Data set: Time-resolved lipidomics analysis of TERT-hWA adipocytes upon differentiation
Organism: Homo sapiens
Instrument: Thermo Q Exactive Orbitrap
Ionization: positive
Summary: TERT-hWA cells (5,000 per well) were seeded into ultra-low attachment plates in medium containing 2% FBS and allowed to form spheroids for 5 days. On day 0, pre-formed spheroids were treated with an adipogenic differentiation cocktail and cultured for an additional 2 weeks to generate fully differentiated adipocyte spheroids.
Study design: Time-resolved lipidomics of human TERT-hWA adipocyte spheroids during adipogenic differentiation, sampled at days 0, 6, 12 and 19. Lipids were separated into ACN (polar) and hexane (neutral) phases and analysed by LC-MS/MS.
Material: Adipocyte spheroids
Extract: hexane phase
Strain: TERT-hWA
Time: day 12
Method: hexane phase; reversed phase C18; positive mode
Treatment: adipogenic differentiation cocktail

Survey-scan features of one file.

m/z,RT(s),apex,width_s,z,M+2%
686.6212,927,1.5e5,11,-,-
383.3157,927,1.1e5,21,-,-
855.7056,927,1.0e5,48,-,-
427.8469,927,5.4e4,107,-,-
915.7058,927,5.0e4,13,-,-
884.6828,930,1.9e5,64,-,-
821.5175,930,1.8e5,16,1,-
828.6216,930,1.3e5,11,1,-
917.7206,930,8.0e4,48,-,-
786.6615,930,7.1e4,56,-,-
701.4091,930,5.4e4,45,-,-
366.2643,930,4.3e4,11,-,-
546.8319,932,1.5e5,750,-,-
850.7511,932,1.1e5,121,1,-
852.7654,932,6.0e4,11,-,-
724.6457,935,2.8e5,35,1,-
717.5441,935,2.6e5,19,1,-
489.3949,935,6.3e4,13,-,-
322.2226,935,5.2e4,53,-,-
604.7911,935,4.6e4,24,-,-
774.5745,938,3.0e5,13,1,-
755.5606,938,2.2e5,16,1,-
779.5300,938,2.0e5,13,1,-
748.6460,938,1.2e5,27,1,-
753.6009,938,8.1e4,19,-,-
918.7240,938,5.0e4,32,-,-
798.6258,940,3.5e5,13,1,-
803.5795,940,1.8e5,13,1,-
826.6569,940,1.2e5,13,-,-
830.6368,940,1.1e5,24,1,-
469.3296,940,7.7e4,175,-,-
911.7061,940,6.9e4,37,-,-
468.8155,940,5.5e4,59,-,-
733.6139,943,2.6e5,13,-,-
670.5985,943,1.4e5,40,1,-
847.7404,943,1.3e5,29,-,-
675.5546,943,7.9e4,19,-,-
575.5057,943,7.5e4,11,-,-
350.9873,943,6.0e4,123,-,-
251.1637,943,4.8e4,59,-,-
